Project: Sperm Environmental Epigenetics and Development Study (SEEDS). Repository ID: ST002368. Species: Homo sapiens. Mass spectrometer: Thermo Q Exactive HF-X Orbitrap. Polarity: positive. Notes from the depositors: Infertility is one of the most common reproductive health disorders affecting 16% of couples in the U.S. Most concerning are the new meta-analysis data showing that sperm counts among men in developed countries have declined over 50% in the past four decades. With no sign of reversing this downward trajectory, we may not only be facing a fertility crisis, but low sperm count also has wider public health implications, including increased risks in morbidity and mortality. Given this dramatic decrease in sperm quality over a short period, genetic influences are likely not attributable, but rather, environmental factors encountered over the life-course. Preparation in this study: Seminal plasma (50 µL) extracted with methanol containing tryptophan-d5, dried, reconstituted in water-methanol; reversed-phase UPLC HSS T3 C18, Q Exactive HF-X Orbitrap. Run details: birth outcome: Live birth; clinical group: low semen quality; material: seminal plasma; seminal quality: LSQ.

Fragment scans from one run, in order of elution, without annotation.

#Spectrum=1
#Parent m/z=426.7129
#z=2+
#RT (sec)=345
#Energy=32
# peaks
70.0652=3%
72.0807=7%
84.0804=2%
86.0964=4%
110.0716=4%
175.1179=3%
186.1237=10%
214.1183=5%
239.1510=3%
274.1876=8%
362.1916=18%
362.6939=5%
378.2091=3%
403.2287=10%
418.2011=3%
426.7129=100%
450.1944=7%
830.4491=4%

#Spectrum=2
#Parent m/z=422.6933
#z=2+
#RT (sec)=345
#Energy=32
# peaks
70.0290=12%
70.0653=100%
72.0809=8%
86.0961=6%
88.0394=17%
112.0872=5%
185.0561=11%
186.1231=8%
229.1553=31%
255.1097=5%
357.1461=7%
399.6894=11%
400.1926=5%
422.6944=5%
501.2097=7%
599.2081=7%
614.3249=5%
616.2300=20%

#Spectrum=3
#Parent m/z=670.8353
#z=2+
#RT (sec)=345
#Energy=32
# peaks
101.0712=6%
110.0716=31%
129.1022=14%
130.0502=15%
147.0765=20%
161.0924=9%
185.1634=5%
189.0859=8%
217.1006=7%
260.1600=6%
266.1229=5%
284.1617=8%
405.1801=5%
468.7503=7%
597.8023=7%
661.8231=5%
670.8354=100%
936.4925=8%

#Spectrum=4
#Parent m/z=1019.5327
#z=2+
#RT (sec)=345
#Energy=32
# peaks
187.1441=5%
197.1291=6%
215.1390=5%
216.0983=3%
226.1200=2%
295.1395=3%
746.8636=3%
794.4059=3%
803.4043=4%
855.9187=10%
856.4156=6%
910.4928=2%
967.0026=6%
967.5043=4%
1011.0152=4%
1011.5119=3%
1019.5217=100%
1710.8029=3%

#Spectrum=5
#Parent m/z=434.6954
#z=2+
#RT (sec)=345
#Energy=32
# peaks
70.0650=39%
72.0811=28%
84.0446=21%
84.0808=42%
86.0966=59%
88.0394=23%
110.0717=70%
129.1016=29%
142.0480=38%
158.0462=16%
201.1234=100%
290.0834=28%
340.1598=26%
361.1710=25%
370.1763=44%
434.6967=95%
536.7492=25%
537.2436=24%

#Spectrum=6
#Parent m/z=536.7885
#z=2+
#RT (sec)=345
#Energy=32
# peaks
84.0447=68%
84.0809=49%
86.0964=100%
101.0718=27%
102.0550=15%
110.0714=89%
129.0686=11%
129.1024=57%
130.0506=17%
136.0763=11%
147.0754=25%
185.0920=9%
185.1653=20%
201.1233=23%
209.0947=9%
226.1224=10%
231.1001=11%
527.2703=14%

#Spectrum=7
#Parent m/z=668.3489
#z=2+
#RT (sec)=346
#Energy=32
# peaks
101.0710=42%
102.0554=27%
110.0716=95%
129.1024=48%
130.0500=42%
136.0730=19%
140.0709=20%
147.0768=51%
185.0909=17%
185.1650=100%
203.1026=18%
213.1591=37%
231.0984=25%
624.3121=27%
777.1084=19%
777.3688=27%
777.6230=18%
777.8859=18%

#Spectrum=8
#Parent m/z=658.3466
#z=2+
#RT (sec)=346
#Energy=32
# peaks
101.0713=40%
102.0551=31%
110.0714=93%
129.1025=56%
130.0500=45%
140.0709=27%
147.0769=53%
185.1650=100%
213.1596=40%
231.0961=26%
658.3442=42%
763.3729=22%
764.0568=23%
800.0496=23%
800.3854=36%
800.7209=25%
806.0571=23%
806.3928=29%

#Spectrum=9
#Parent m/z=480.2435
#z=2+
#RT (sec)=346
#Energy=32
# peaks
72.0809=50%
88.0405=13%
110.0726=10%
122.6879=9%
127.0875=16%
129.1023=16%
141.1035=29%
169.0970=23%
186.1236=100%
206.5772=11%
214.1193=31%
302.7646=10%
312.3203=9%
532.2735=38%
647.2906=30%
746.3702=44%
747.3597=11%
771.6315=10%

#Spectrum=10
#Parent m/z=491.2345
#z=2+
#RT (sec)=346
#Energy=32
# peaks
72.0808=57%
74.0603=32%
84.0444=30%
84.0810=29%
86.0965=100%
101.0714=12%
110.0714=39%
119.0814=24%
129.1024=32%
136.0760=72%
217.0822=14%
230.1124=17%
245.0775=20%
491.2411=39%
580.7918=32%
581.2951=27%
630.3307=31%
630.8333=18%

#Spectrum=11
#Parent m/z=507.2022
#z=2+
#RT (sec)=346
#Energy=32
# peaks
72.0809=100%
74.0602=9%
84.0445=41%
84.0810=20%
86.0965=89%
101.0714=15%
102.0553=19%
110.0717=80%
129.1017=33%
130.0502=18%
147.0774=16%
185.1653=23%
201.1236=51%
213.1628=9%
229.1191=12%
266.1617=8%
532.9437=10%
533.2709=10%

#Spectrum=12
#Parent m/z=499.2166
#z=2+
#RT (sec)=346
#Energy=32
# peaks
70.0654=9%
72.0808=100%
84.0444=51%
84.0809=25%
86.0965=73%
101.0709=15%
102.0556=18%
110.0715=45%
129.1025=26%
130.0498=17%
147.0769=18%
185.1644=33%
213.0877=9%
213.1611=9%
532.9450=13%
533.2737=9%
566.0012=9%
566.2907=13%

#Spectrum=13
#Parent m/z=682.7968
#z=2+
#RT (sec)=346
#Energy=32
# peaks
101.0711=5%
102.0547=5%
110.0714=47%
129.1023=50%
185.1651=5%
195.0816=6%
241.0825=6%
256.1448=6%
324.1300=4%
333.1796=5%
471.1738=6%
562.7580=4%
633.2748=5%
661.2786=6%
682.7993=100%
704.3192=5%
961.3850=6%
1032.4153=6%

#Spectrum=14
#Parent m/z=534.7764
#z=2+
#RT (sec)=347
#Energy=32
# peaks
84.0444=47%
84.0807=58%
86.0965=72%
101.0712=18%
102.0550=22%
110.0716=50%
129.1021=42%
130.0499=19%
140.0715=10%
142.0858=10%
147.0753=15%
185.1653=31%
462.2939=11%
525.7715=32%
526.2767=16%
534.7791=100%
634.9913=9%
636.3056=9%

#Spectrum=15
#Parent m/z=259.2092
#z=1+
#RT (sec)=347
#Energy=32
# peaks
58.0653=45%
84.0806=72%
85.0289=37%
112.1113=96%
164.8998=54%
202.9113=35%
213.9207=32%
216.2351=35%
218.8680=100%
251.1989=35%

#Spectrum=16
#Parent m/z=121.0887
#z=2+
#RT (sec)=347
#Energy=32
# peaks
58.9431=5%
78.9975=8%
84.9598=44%
88.9529=21%
91.0542=5%
91.9404=6%
92.9481=5%
93.0131=8%
93.0696=15%
94.0637=8%
97.0077=20%
103.0547=6%
104.0579=17%
104.9483=26%
106.9639=18%
107.0728=7%
111.0234=37%
121.0857=100%

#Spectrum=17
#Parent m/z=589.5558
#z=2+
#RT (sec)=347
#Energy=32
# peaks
84.0446=43%
84.0809=29%
86.0964=59%
101.0709=20%
102.0556=12%
110.0715=100%
120.0811=14%
129.1026=41%
130.0508=8%
147.0771=10%
156.0768=45%
185.1641=27%
201.1236=32%
585.3059=8%
709.0101=19%
709.3459=11%
709.7272=20%
710.0054=19%

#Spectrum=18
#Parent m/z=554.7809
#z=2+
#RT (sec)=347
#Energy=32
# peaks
84.0445=49%
84.0808=34%
86.0965=100%
101.0711=26%
102.0551=30%
110.0715=28%
129.1023=54%
140.0704=21%
185.1649=82%
203.1038=15%
213.1596=25%
226.1190=14%
231.0972=19%
657.0009=15%
662.3408=25%
662.6732=49%
663.0068=40%
663.3366=19%

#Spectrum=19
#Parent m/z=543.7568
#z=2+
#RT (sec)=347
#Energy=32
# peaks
84.0445=93%
84.0809=62%
86.0965=83%
101.0709=43%
102.0550=36%
110.0714=64%
129.1024=51%
130.0501=68%
147.0763=100%
185.1653=27%
203.1020=44%
231.0981=30%
234.1083=75%
538.7779=23%
641.0079=22%
641.3386=21%
647.0185=41%
647.3315=30%

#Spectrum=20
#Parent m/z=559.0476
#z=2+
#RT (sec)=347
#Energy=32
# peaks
84.0445=100%
84.0811=41%
86.0967=43%
101.0710=28%
102.0551=36%
110.0716=90%
129.1020=47%
130.0491=60%
147.0767=45%
170.0424=17%
195.0766=17%
479.1912=31%
500.6592=15%
553.2211=24%
553.5411=70%
553.8735=32%
765.2939=35%
765.7808=25%

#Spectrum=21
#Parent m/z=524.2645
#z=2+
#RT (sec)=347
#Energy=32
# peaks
84.0445=56%
84.0811=41%
86.0967=100%
101.0706=28%
102.0548=13%
110.0715=70%
129.0669=8%
129.1030=51%
130.0502=19%
136.0757=7%
147.0767=19%
185.1657=12%
187.1453=25%
201.1253=29%
225.1002=9%
462.2375=8%
500.5805=8%
630.2606=8%

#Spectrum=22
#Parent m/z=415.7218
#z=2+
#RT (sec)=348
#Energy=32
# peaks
70.0653=16%
72.0810=69%
84.0446=17%
86.0966=23%
110.0717=35%
127.0854=22%
141.1026=21%
165.4417=15%
169.7506=16%
186.1242=100%
201.1233=31%
214.1201=34%
274.1859=24%
350.5271=15%
403.2304=56%
518.2776=19%
617.3303=21%

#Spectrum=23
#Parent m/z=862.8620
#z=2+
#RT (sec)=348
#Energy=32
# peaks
129.1023=8%
195.0823=3%
216.0978=3%
217.0814=4%
256.1443=5%
338.1341=3%
633.2784=6%
661.2728=6%
718.2924=3%
742.8307=3%
763.3557=5%
810.3400=3%
847.3411=4%
854.3437=4%
862.8522=100%
962.3688=6%
1033.4042=4%
1064.4484=3%

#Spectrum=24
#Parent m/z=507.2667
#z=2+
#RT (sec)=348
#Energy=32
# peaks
84.0808=8%
86.0965=36%
110.0715=61%
129.1024=20%
141.1027=8%
156.1016=6%
183.1135=7%
201.1236=100%
229.1188=19%
266.1615=18%
344.1454=12%
349.2059=8%
393.2118=8%
447.7394=8%
486.2687=8%
498.2600=10%
507.2678=74%
785.4143=10%

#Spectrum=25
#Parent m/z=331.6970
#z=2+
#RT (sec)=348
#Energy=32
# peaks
60.0559=10%
70.0652=21%
110.0714=18%
112.0869=12%
133.5907=5%
156.0769=15%
156.5931=11%
157.1081=7%
175.1192=28%
284.1648=5%
312.1777=28%
313.6868=60%
314.1877=23%
315.1935=8%
322.6921=100%
323.1931=37%
331.6972=66%
470.2632=6%

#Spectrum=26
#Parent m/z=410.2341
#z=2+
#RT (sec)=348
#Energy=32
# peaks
84.0440=5%
84.0808=42%
86.0964=3%
110.0713=15%
129.1024=24%
130.0865=8%
136.0749=5%
147.1136=7%
195.0874=5%
315.1982=3%
392.7169=3%
401.2288=4%
401.7229=3%
410.2348=100%
442.2686=7%
460.2801=16%
527.2899=4%
545.2949=5%

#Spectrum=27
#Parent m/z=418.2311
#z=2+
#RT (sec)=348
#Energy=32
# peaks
82.0654=29%
84.0441=14%
100.0758=27%
110.0718=30%
128.0709=100%
145.0968=30%
163.1075=10%
195.0876=10%
391.7029=16%
400.2188=9%
400.7143=10%
409.2267=35%
409.7254=12%
418.2332=80%
460.2794=41%
545.2900=14%
655.3404=11%
673.3488=12%

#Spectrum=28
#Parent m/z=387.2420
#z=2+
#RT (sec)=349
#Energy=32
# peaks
72.0809=100%
84.0809=29%
86.0962=16%
103.1790=12%
110.0710=38%
120.0804=22%
129.1029=61%
134.5613=15%
172.6165=14%
173.1283=16%
174.9194=14%
187.1446=43%
231.0960=18%
302.7989=31%
329.3048=15%
526.0568=15%

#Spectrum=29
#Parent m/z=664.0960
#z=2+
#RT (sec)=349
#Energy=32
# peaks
101.0710=30%
102.0551=24%
110.0715=100%
129.1025=47%
130.0503=26%
136.0753=17%
140.0701=21%
147.0769=23%
185.1649=91%
203.1035=19%
213.1592=28%
231.0969=18%
259.0939=14%
760.6439=17%
760.8728=16%
771.3726=20%
808.3957=16%
808.7292=18%

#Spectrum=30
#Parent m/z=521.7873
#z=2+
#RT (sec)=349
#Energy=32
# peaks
84.0445=17%
84.0809=16%
86.0967=24%
101.0705=11%
105.0664=7%
110.0716=53%
120.0809=100%
121.0843=11%
129.1018=23%
136.0758=5%
147.0771=6%
162.0927=6%
185.1668=6%
207.1136=13%
216.0997=9%
235.1159=10%
655.3113=6%
707.8369=8%

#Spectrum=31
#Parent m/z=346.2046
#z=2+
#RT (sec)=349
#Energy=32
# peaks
58.2070=6%
72.1279=6%
84.0808=54%
91.8576=5%
95.6546=5%
110.0713=31%
129.1023=11%
131.6835=6%
195.0890=10%
204.1346=14%
215.7893=7%
315.1948=8%
328.1888=14%
337.2001=23%
337.7034=9%
341.1919=19%
346.2061=100%
442.2609=10%

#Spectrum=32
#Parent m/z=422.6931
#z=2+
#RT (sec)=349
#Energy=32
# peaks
58.9385=15%
70.0654=74%
72.0810=48%
84.0447=37%
84.0812=71%
86.0965=100%
88.0399=33%
110.0717=60%
120.0829=17%
129.1029=51%
131.1188=27%
141.1036=22%
166.9559=14%
186.1252=72%
242.1506=55%
273.2351=16%
400.2242=32%
631.3457=28%

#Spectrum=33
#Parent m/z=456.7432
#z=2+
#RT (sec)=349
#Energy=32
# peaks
70.0656=22%
72.0806=16%
84.0444=24%
84.0808=30%
86.0964=55%
101.0705=10%
110.0716=87%
120.0813=19%
129.1021=36%
136.0757=10%
141.1023=10%
195.0880=14%
201.1236=100%
229.1174=16%
266.1607=17%
447.7301=11%
456.7459=45%
684.3708=13%

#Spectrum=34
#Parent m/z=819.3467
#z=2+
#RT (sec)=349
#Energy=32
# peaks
129.1023=13%
130.0493=8%
147.0765=10%
187.0712=7%
195.0850=5%
204.0979=4%
256.1447=7%
291.1299=4%
439.1574=4%
557.7444=4%
605.2893=3%
633.2778=6%
661.2720=6%
676.3254=6%
699.3146=4%
819.3411=100%
962.3651=6%
977.4174=5%

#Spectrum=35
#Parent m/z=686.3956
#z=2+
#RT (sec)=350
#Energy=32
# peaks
110.0715=11%
129.1024=66%
130.0502=10%
147.0767=17%
186.1246=7%
215.1390=7%
240.1353=10%
243.1344=7%
260.1609=7%
371.2298=6%
484.3129=12%
565.3344=9%
583.3904=6%
613.3604=7%
660.3670=9%
686.3965=100%
789.4074=8%
888.4764=9%

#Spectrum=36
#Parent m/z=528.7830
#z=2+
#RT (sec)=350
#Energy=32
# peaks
84.0446=42%
84.0808=33%
86.0965=100%
101.0710=19%
102.0553=15%
110.0714=49%
129.1024=50%
130.0502=20%
147.0764=17%
173.1292=20%
185.1648=48%
213.1602=12%
226.1196=11%
469.2559=11%
627.3318=15%
627.6564=30%
627.9899=24%
628.3162=14%

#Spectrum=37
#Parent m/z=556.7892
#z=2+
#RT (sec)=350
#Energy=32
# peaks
84.0444=12%
84.0809=24%
86.0966=24%
102.0555=5%
110.0717=23%
116.0711=9%
129.1023=33%
130.0506=4%
142.0865=38%
185.1660=7%
201.1232=6%
298.1370=6%
355.1612=5%
420.7180=6%
442.2792=9%
534.7938=100%
535.2949=45%
771.4521=7%

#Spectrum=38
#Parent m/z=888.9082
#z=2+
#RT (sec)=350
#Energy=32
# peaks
129.1023=5%
189.0867=8%
207.1165=4%
216.0983=5%
217.0807=14%
235.1163=8%
319.1399=9%
363.1641=3%
364.1508=4%
798.3690=4%
798.8727=3%
817.4016=5%
879.8881=3%
880.3849=6%
880.8428=5%
888.9024=100%
1051.5046=11%
1052.5177=5%

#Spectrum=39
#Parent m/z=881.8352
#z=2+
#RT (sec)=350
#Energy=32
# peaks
126.0546=3%
129.1032=5%
138.0559=5%
168.0665=3%
327.9198=2%
366.1443=3%
611.2264=3%
693.2645=3%
801.3044=3%
847.3401=5%
864.3558=5%
872.8517=11%
873.3228=12%
873.8099=4%
876.0756=4%
881.8240=100%
902.3046=3%
916.3257=3%

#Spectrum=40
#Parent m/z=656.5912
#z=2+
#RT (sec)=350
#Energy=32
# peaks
101.0712=32%
102.0550=21%
110.0715=67%
129.1023=35%
140.0707=17%
185.1648=100%
213.1601=35%
231.0972=21%
761.7084=30%
762.0433=28%
762.3634=16%
798.3893=22%
798.7246=46%
799.0596=42%
799.3940=24%
804.3929=38%
804.7312=41%
805.0687=22%

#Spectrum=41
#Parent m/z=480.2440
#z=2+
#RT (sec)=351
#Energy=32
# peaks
70.0651=15%
72.0810=44%
84.0446=17%
84.0809=100%
86.0965=37%
102.0545=17%
110.0716=39%
129.1025=41%
130.0862=16%
186.1236=24%
187.1071=30%
441.2401=21%
460.2805=15%
473.5775=23%
473.9112=18%
480.2503=50%
543.7645=18%
601.3178=13%

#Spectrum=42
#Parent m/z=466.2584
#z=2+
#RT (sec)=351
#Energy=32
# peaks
72.0809=27%
74.0602=36%
84.0444=17%
86.0965=16%
102.0550=18%
129.1024=35%
140.0707=35%
168.0655=22%
185.0918=17%
203.1028=100%
215.1395=19%
231.0977=74%
243.1349=21%
261.1559=38%
360.1378=15%
360.2256=24%
459.2944=17%
701.4198=40%

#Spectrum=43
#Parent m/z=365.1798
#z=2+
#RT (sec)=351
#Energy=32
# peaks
70.0290=17%
70.0653=100%
86.0968=4%
112.0870=4%
115.0866=4%
229.1551=21%
255.1092=5%
272.1351=4%
291.1203=8%
299.6328=11%
342.1765=8%
386.1772=5%
387.1624=12%
456.1817=6%
473.2056=6%
484.1791=11%
501.2059=32%
502.2049=6%

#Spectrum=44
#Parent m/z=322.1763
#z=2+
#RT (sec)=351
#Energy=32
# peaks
98.0209=16%
110.0715=100%
147.0721=12%
156.0774=86%
216.5190=12%
218.8673=13%
247.1052=51%
275.1271=60%
276.1280=18%
293.1347=13%
295.1577=18%
297.1844=15%
304.1655=87%
304.6628=33%
313.1723=82%
313.6706=20%
315.1956=27%
408.6045=12%

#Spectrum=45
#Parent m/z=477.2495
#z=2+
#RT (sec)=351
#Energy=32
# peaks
72.0811=7%
74.0602=15%
84.0445=11%
84.0807=18%
86.0965=11%
102.0555=6%
110.0715=13%
129.1025=14%
130.0866=6%
140.0697=9%
147.1137=6%
168.0653=5%
185.0931=6%
203.1027=21%
231.0967=13%
477.2495=100%
595.3058=6%
723.3977=13%

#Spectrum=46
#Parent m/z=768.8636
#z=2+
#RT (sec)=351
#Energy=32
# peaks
110.0715=100%
129.1022=8%
155.0933=7%
164.1183=24%
209.1399=52%
237.1346=31%
253.0931=12%
334.1507=11%
352.1611=14%
462.2463=7%
590.3428=13%
704.8199=7%
759.8615=16%
760.3557=12%
842.4283=14%
957.4541=11%
1072.4824=8%
1300.6023=9%

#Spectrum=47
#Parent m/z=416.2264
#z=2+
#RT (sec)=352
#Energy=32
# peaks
72.0808=64%
84.0446=54%
84.0811=28%
86.0965=100%
102.0556=29%
110.0712=52%
129.1024=44%
130.0872=26%
147.1125=36%
185.1659=17%
195.0761=17%
201.1248=20%
231.0994=18%
262.1397=49%
354.1683=20%
360.2282=21%
361.2107=50%
460.2797=22%

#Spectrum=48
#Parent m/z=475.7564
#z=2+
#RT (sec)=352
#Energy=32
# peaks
70.0648=10%
84.0443=9%
84.0807=10%
86.0964=22%
110.0716=23%
116.0706=8%
129.1018=16%
130.0503=5%
147.0756=5%
152.0708=14%
180.0661=11%
201.1227=8%
209.0938=23%
237.0870=13%
386.2279=5%
442.2776=7%
468.7477=5%
475.7569=100%

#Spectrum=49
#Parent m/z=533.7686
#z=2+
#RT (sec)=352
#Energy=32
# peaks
84.0446=46%
84.0807=62%
86.0962=100%
102.0542=27%
110.0712=38%
129.1019=67%
130.0504=31%
133.0616=21%
147.0767=24%
185.1650=65%
213.1585=29%
226.1189=23%
302.7841=30%
460.2873=27%
524.7590=38%
533.7674=70%
633.6624=43%
633.9902=39%

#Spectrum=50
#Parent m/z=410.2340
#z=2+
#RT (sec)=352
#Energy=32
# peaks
84.0445=5%
84.0807=44%
110.0710=13%
129.1024=26%
129.1227=3%
130.0867=9%
136.0755=8%
147.1131=8%
195.0879=7%
240.1331=4%
315.1953=4%
401.2264=4%
401.7213=3%
410.2344=100%
442.2698=7%
460.2802=16%
461.2894=3%
545.2952=6%

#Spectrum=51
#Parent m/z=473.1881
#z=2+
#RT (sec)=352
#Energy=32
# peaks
70.0653=24%
84.0446=27%
84.0813=17%
86.0965=31%
110.0715=100%
112.0865=12%
129.1032=28%
130.0673=13%
159.0930=17%
175.1183=21%
203.1016=18%
231.0995=22%
358.1807=34%
360.1409=14%
387.1567=13%
462.2448=14%
464.1985=19%
578.2659=13%

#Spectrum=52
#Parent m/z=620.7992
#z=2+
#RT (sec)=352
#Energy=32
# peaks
86.0965=14%
110.0714=59%
129.1024=4%
147.0764=4%
173.1289=4%
201.1235=6%
225.0977=8%
254.1247=5%
285.1190=12%
372.1477=6%
611.7957=4%
612.2921=5%
620.8011=100%
643.2799=15%
756.3668=5%
869.4480=5%
938.4658=4%
956.4851=7%

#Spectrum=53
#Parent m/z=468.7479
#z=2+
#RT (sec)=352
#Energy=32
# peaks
70.0653=33%
84.0445=21%
84.0809=12%
86.0965=25%
101.0709=7%
110.0715=73%
129.1023=22%
130.0501=28%
141.1024=15%
147.0766=41%
201.1235=9%
209.1029=13%
260.1604=7%
384.7036=38%
385.2046=10%
420.2206=9%
425.2155=8%
468.7488=100%

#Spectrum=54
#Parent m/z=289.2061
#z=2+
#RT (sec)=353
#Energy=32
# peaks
72.0812=4%
87.0445=2%
98.0965=10%
99.0804=2%
100.0746=2%
113.0593=5%
116.0707=16%
116.1079=3%
138.1288=4%
158.1178=25%
222.1604=4%
231.1642=14%
231.6673=3%
268.1877=4%
286.2028=4%
289.2069=100%
402.2830=4%
420.2950=18%

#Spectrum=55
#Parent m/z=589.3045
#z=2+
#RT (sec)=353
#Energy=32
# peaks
84.0445=52%
84.0809=41%
86.0965=99%
101.0710=24%
102.0549=19%
110.0715=100%
129.1027=55%
140.0710=21%
156.0771=50%
185.1657=70%
201.1238=33%
213.1585=25%
243.1045=23%
671.9919=18%
672.3267=17%
709.0072=48%
709.3396=39%
709.6793=28%

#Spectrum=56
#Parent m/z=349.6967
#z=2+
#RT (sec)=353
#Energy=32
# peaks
70.0653=100%
84.0444=9%
84.0810=18%
110.0716=16%
126.0553=7%
129.1026=8%
132.5905=10%
181.1158=22%
195.1143=29%
213.1247=16%
243.6403=22%
261.0639=13%
292.1665=8%
302.7799=8%
340.6600=5%
361.2216=6%
389.2151=41%
390.2199=6%

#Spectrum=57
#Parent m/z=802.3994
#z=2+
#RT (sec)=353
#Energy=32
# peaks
120.0809=38%
129.1024=83%
130.0499=16%
131.1179=19%
147.0768=16%
167.0817=13%
212.1029=14%
226.1585=12%
242.1503=34%
256.1299=21%
313.1897=11%
676.8419=14%
721.6709=12%
750.3852=18%
793.8847=100%
794.3881=50%
1046.4814=19%
1081.9913=13%

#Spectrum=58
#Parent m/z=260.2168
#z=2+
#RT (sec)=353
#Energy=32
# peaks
58.0657=23%
84.0810=31%
98.0972=10%
112.1123=40%
183.9130=10%
214.1712=6%
216.0385=6%
227.9350=9%
231.9715=7%
251.2044=10%
251.7046=100%
252.2071=33%
301.2173=7%
302.7981=8%
391.2982=26%
459.1215=5%
462.3632=10%

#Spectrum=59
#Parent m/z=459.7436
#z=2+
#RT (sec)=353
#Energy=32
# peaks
70.0654=55%
72.0807=31%
74.0599=13%
82.1390=11%
84.0442=34%
84.0807=46%
86.0965=69%
101.0710=17%
110.0717=100%
129.1027=57%
130.0493=25%
147.0763=31%
172.6218=12%
189.0408=13%
226.1206=18%
367.1854=16%
425.2146=33%
441.1812=22%

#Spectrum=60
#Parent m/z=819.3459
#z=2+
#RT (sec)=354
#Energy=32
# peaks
129.1022=11%
130.0494=6%
147.0766=8%
187.0713=5%
195.0845=4%
204.0975=4%
256.1447=5%
338.1358=3%
557.7408=4%
605.2885=3%
633.2805=5%
661.2725=6%
676.3267=4%
699.3072=3%
819.3392=100%
847.3333=3%
962.3700=4%
977.4189=5%

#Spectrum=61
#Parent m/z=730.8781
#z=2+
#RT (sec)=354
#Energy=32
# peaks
120.0809=20%
129.1024=23%
185.0923=2%
197.1036=2%
214.1262=2%
222.1237=3%
240.1341=4%
253.1181=3%
314.1343=2%
590.8259=3%
604.8239=6%
605.3204=2%
664.3600=3%
678.3579=6%
678.8579=3%
721.8775=3%
730.8828=100%
892.4517=3%

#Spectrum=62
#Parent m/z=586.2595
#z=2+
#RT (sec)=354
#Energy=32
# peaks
86.0965=18%
110.0715=26%
120.0807=5%
129.1020=6%
141.1021=5%
156.1026=6%
175.1190=11%
201.1234=45%
229.1176=6%
253.0926=8%
462.2439=13%
472.2054=13%
528.7496=6%
577.2662=11%
577.7490=7%
586.2609=100%
714.3320=9%
943.4083=7%

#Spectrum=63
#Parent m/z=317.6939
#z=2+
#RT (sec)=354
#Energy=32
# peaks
84.0809=46%
110.0714=97%
129.1027=20%
130.0865=14%
147.1124=13%
156.0773=20%
266.1602=21%
284.1715=31%
290.6789=9%
297.1855=14%
299.6832=40%
300.1837=15%
308.6888=59%
309.1906=20%
315.1943=22%
317.6940=100%
424.2557=14%
442.2674=9%

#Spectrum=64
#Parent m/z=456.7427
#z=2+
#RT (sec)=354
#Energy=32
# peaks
84.0809=6%
86.0965=34%
110.0714=48%
129.1025=11%
141.1021=8%
156.1023=7%
183.1129=8%
201.1236=100%
202.1264=7%
229.1185=12%
248.1580=9%
266.1607=11%
342.6884=9%
385.2183=7%
437.2143=7%
456.7431=26%
565.3136=6%
684.3679=18%

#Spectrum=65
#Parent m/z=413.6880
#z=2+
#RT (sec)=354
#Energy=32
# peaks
70.0292=5%
70.0653=100%
84.0446=7%
84.0810=8%
86.0967=12%
110.0718=6%
115.0870=6%
129.1023=8%
229.1558=27%
255.1104=6%
341.1577=5%
358.1861=7%
382.1751=6%
386.1819=10%
390.6841=6%
581.2064=7%
598.2237=26%
599.2228=5%

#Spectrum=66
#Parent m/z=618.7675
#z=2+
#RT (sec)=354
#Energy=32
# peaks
86.0966=15%
110.0715=54%
129.1025=77%
130.0502=6%
147.0764=7%
195.0872=6%
204.1350=13%
256.1436=8%
275.1712=14%
498.7302=7%
576.2575=8%
610.2919=7%
613.2939=6%
618.7737=100%
633.2866=7%
661.2689=7%
962.3745=11%
1033.3827=8%

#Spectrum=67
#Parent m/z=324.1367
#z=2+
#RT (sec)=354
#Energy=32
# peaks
82.3488=7%
84.0811=9%
110.0716=29%
119.0494=10%
136.0761=80%
150.5763=9%
163.0891=11%
165.0553=19%
182.0811=24%
191.0831=17%
194.3606=8%
219.6042=14%
255.1111=25%
300.1484=7%
302.7839=11%
315.1326=9%
324.1331=100%
328.1414=9%

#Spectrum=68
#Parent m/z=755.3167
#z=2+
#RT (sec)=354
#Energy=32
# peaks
110.0715=30%
129.1025=23%
163.0692=5%
195.0826=3%
256.1401=4%
548.2598=4%
633.2588=5%
635.7661=3%
661.2568=4%
674.2694=4%
746.3335=14%
746.8319=8%
747.3226=6%
755.3096=100%
847.3057=3%
849.3323=4%
962.3229=5%
1033.3700=4%

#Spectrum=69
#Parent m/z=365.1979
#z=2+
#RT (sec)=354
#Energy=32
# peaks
70.0289=9%
70.0652=100%
84.0808=32%
86.0962=12%
112.0868=9%
116.0703=31%
129.1022=60%
196.1089=11%
197.1049=19%
214.1293=10%
229.1542=22%
302.7791=9%
329.2063=23%
343.2023=29%
343.7048=14%
387.1565=9%
442.2791=37%
501.2041=23%

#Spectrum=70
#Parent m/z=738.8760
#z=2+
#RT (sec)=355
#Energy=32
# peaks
110.0724=3%
120.0809=17%
128.0710=2%
129.1023=11%
145.0974=5%
167.0822=3%
185.0922=3%
221.0925=3%
238.1187=7%
253.1172=3%
612.8214=4%
613.3225=4%
686.3552=5%
686.8571=4%
729.8770=4%
730.3640=3%
738.8800=100%
892.4578=4%

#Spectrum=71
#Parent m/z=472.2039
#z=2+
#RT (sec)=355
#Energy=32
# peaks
70.0654=28%
72.0809=46%
84.0446=29%
84.0808=27%
86.0963=64%
102.0551=21%
110.0715=80%
120.0808=41%
129.1016=46%
175.1180=19%
185.1648=18%
253.0928=14%
357.6697=44%
420.1746=19%
462.2441=19%
463.6921=28%
472.2053=100%
577.2706=23%

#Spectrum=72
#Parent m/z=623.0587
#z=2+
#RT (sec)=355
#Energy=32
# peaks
86.0965=88%
101.0712=17%
110.0716=100%
129.1028=53%
130.0504=57%
147.0766=56%
185.1654=14%
266.1261=12%
364.1164=12%
382.1250=35%
384.7011=14%
468.7503=17%
469.2477=13%
492.2060=27%
510.2148=28%
605.3184=13%
619.0551=13%
619.5489=12%

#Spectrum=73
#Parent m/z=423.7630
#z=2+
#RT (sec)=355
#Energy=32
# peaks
70.0652=72%
72.0812=6%
84.0447=10%
84.0806=23%
86.0967=19%
110.0717=15%
120.0810=60%
129.1024=36%
153.1029=6%
217.1346=7%
227.1134=6%
301.7043=10%
350.2302=53%
350.7301=16%
423.7639=100%
474.3008=18%
602.4050=29%
699.4460=10%

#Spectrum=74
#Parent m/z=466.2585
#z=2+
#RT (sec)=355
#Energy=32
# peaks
70.0652=65%
74.0601=79%
84.0446=56%
84.0811=35%
86.0964=83%
110.0716=100%
116.0709=32%
129.1024=59%
130.0500=38%
132.0486=24%
147.0767=53%
161.0921=61%
173.1283=40%
189.0862=34%
223.1440=28%
468.7499=56%
469.2501=20%
539.2584=43%
